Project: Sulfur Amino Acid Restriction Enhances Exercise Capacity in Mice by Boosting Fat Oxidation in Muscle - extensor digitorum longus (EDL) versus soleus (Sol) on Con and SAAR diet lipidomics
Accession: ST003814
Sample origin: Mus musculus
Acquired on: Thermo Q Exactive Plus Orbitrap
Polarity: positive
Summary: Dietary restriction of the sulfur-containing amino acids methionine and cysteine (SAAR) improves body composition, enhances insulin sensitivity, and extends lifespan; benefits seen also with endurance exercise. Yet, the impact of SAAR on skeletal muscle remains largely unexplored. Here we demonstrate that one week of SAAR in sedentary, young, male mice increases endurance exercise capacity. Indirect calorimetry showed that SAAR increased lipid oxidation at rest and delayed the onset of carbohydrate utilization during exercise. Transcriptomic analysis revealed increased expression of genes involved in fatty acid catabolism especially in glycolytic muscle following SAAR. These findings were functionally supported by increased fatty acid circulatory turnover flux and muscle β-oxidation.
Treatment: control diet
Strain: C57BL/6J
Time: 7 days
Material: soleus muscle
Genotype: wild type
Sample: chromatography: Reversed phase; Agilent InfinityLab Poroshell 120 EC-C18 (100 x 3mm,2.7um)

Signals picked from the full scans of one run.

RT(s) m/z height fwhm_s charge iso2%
653 532.366 5.7e5 8 1 -
653 556.366 4.9e5 8 - -
653 349.271 4.9e5 8 - -
653 818.590 4.9e5 11 1 -
653 301.211 4.3e5 10 - -
653 417.297 4.1e5 7 - -
653 407.293 4.1e5 8 - -
653 714.279 3.9e5 10 - -
653 658.292 3.5e5 29 - -
653 510.451 3.4e5 11 - -
653 478.410 3.1e5 10 - -
653 698.285 3.0e5 11 - -
653 483.365 2.7e5 7 - -
653 266.172 2.7e5 10 - -
653 395.315 2.5e5 10 - -
654 423.323 2.1e6 8 1 -
654 423.213 9.2e5 13 1 -
654 397.307 8.1e5 10 1 -
654 421.292 8.0e5 8 1 -
654 360.323 7.7e5 10 1 -
654 395.291 6.9e5 10 1 -
654 339.325 5.9e5 56 1 -
654 468.228 5.6e5 8 1 -
654 399.323 5.5e5 10 - -
654 365.266 5.3e5 8 - -
654 405.333 5.3e5 10 - -
654 293.208 4.7e5 10 - -
654 311.234 4.6e5 11 - -
654 363.156 4.6e5 10 - -
654 376.328 4.5e5 77 - -
654 705.638 4.2e5 10 - -
654 990.374 3.8e5 11 1 -
654 321.239 3.8e5 10 - -
654 545.454 3.3e5 11 - -
654 483.380 3.2e5 7 - -
654 696.269 3.0e5 13 - -
654 456.347 3.0e5 8 - -
654 721.584 2.9e5 8 - -
654 490.210 2.9e5 6 - -
654 317.283 2.9e5 70 - -
654 854.212 2.9e5 10 - -
654 447.323 2.8e5 8 - -
654 433.292 2.8e5 10 - -
654 707.605 2.8e5 10 1 -
656 794.155 1.3e6 11 1 -
656 674.287 9.7e5 32 1 -
656 413.266 8.8e5 10 - -
656 406.310 7.5e5 11 - -
656 734.097 7.1e5 11 1 -
656 613.365 6.9e5 8 1 -
656 483.271 6.8e5 13 - -
656 393.297 6.4e5 8 - -
656 475.412 5.6e5 10 - -
656 407.313 4.1e5 11 - -
656 471.213 3.4e5 11 - -
656 259.169 3.4e5 15 - -
656 844.546 3.3e5 15 1 -
656 371.315 3.3e5 7 - -
656 365.248 2.9e5 10 - -
656 792.160 2.9e5 11 - -
657 315.231 1.6e6 10 1 -
657 792.575 7.3e5 11 1 -
657 522.488 2.8e5 13 - -
657 443.220 2.8e5 8 - -
658 964.614 1.8e6 8 1 -
658 640.535 1.1e6 11 1 -
658 457.286 1.0e6 8 1 -
658 860.540 9.3e5 8 1 -
658 969.569 6.1e5 8 1 -
658 882.585 4.6e5 15 1 -
658 379.281 3.5e5 13 - -
658 776.580 2.6e5 8 - -
660 526.483 8.0e5 17 1 -
660 816.574 6.2e5 28 1 -
660 273.257 4.7e5 13 - -
660 402.321 4.1e5 8 - -
660 305.247 3.6e5 46 - -
660 440.446 3.5e5 20 1 -
660 365.105 3.4e5 208 - -
660 457.367 3.0e5 67 - -
661 822.564 1.2e6 17 1 12
661 423.419 1.1e6 13 1 -
661 375.181 9.0e5 13 1 -
661 544.391 2.9e5 8 - -
661 421.403 2.6e5 32 - -
661 980.608 2.5e5 17 1 -
665 820.547 1.3e6 20 1 -
665 407.387 1.1e6 11 1 -
667 616.448 1.3e6 8 1 10
667 312.325 5.6e5 10 - -
667 810.491 5.4e5 10 1 25
667 329.247 4.8e5 10 - -
667 452.445 3.4e5 11 1 -
667 552.534 3.3e5 34 1 -
667 628.448 2.9e5 10 1 -
667 424.414 2.8e5 10 - -
668 375.325 1.7e6 80 - -
668 596.509 1.0e6 10 1 -
668 510.488 5.6e5 32 1 -
668 630.464 4.4e5 10 1 -
668 602.433 4.0e5 10 1 -
668 551.326 3.6e5 8 - -
668 528.498 3.2e5 17 - -
668 773.551 3.0e5 13 - -
670 343.299 6.0e5 70 1 -
670 814.558 5.8e5 13 1 -
670 665.596 5.2e5 63 - -
670 430.352 4.2e5 10 - -
670 421.440 3.9e5 10 - -
670 376.318 3.6e5 8 - -
670 341.283 3.6e5 53 1 36
670 379.356 3.6e5 90 - -
670 333.315 2.7e5 79 - -
670 619.918 2.5e5 32 - -
671 336.325 1.4e6 10 1 -
671 377.340 1.3e6 69 1 -
671 555.889 1.0e6 20 1 -
671 505.461 6.0e5 17 1 -
671 331.299 5.8e5 76 - -
671 319.299 4.7e5 17 1 -
671 468.382 4.2e5 8 1 -
671 864.574 4.0e5 17 1 -
671 386.379 3.4e5 11 - -
671 424.378 3.1e5 8 - -
671 358.307 3.1e5 7 - -
671 329.283 3.0e5 72 - -
671 539.884 2.9e5 20 - -
671 433.403 2.5e5 24 - -
673 571.354 2.1e6 31 1 7
673 796.511 4.2e5 17 1 -
673 840.538 3.2e5 27 1 -
674 580.433 3.7e5 10 1 -
675 353.341 7.3e5 42 1 -
675 402.336 3.9e5 8 - -
675 293.283 2.7e5 14 - -
675 414.357 2.5e5 14 - -
677 435.419 2.4e6 10 1 -
678 552.483 9.8e5 11 1 -
678 658.459 5.7e5 31 1 -
680 776.231 1.1e6 8 1 49
680 409.403 6.1e5 14 1 -
680 778.500 3.7e5 15 1 -
680 426.430 2.4e5 13 - -
681 382.307 8.6e5 8 1 -
681 489.427 8.5e5 10 1 -
681 467.445 5.1e5 10 1 -
681 824.543 4.6e5 14 1 -
681 484.472 2.5e5 10 - -
682 459.430 1.3e6 8 1 -
682 459.417 1.3e6 10 1 -
682 433.414 1.1e6 8 1 -
682 594.581 1.0e6 14 1 -
682 524.539 8.9e5 10 1 -
682 482.492 8.2e5 10 1 -
682 536.540 7.8e5 8 1 -
682 461.446 5.9e5 10 1 -
682 405.383 5.2e5 10 1 -
682 719.644 4.4e5 8 1 -
682 510.524 4.4e5 10 1 -
684 772.547 5.3e5 13 - -
684 822.527 4.7e5 14 1 -
684 580.566 4.5e5 15 1 -
685 298.310 1.7e6 10 1 -
685 524.503 1.5e6 15 1 -
685 642.209 4.3e5 8 1 41
685 608.597 4.3e5 15 1 -
685 836.542 3.0e5 11 1 -
685 537.487 2.9e5 15 - -
687 507.476 1.6e6 15 1 -
687 884.542 4.2e5 10 1 -
687 372.325 3.3e5 8 - -
687 453.466 2.9e5 11 - -
688 429.239 8.3e5 8 1 -
688 450.357 6.3e5 13 1 -
688 449.337 4.9e5 10 1 -
688 444.367 4.5e5 16 - -
688 640.613 3.6e5 11 1 -
688 480.368 2.6e5 11 - -
689 492.404 1.7e6 10 1 -
689 850.594 6.8e5 10 1 -
689 495.430 5.0e5 11 1 -
689 261.148 3.9e5 10 - -
689 400.341 2.9e5 11 - -
689 326.341 2.7e5 10 - -
689 391.530 2.5e5 8 - -
691 408.325 1.4e6 10 1 -
691 508.457 8.2e5 10 1 11
691 336.311 3.5e5 8 - -
692 783.573 6.6e5 8 1 -
692 357.299 2.5e5 11 - -
694 950.634 3.2e5 16 1 -
695 393.296 1.1e6 10 1 -
695 470.420 6.6e5 10 1 -
695 259.190 4.4e5 8 - -
695 416.372 4.3e5 10 - -
696 378.229 1.6e6 10 - -
696 780.517 3.5e5 17 1 -
698 312.325 2.3e6 16 1 -
698 374.326 3.9e5 9 - -
699 582.545 4.7e5 23 1 -
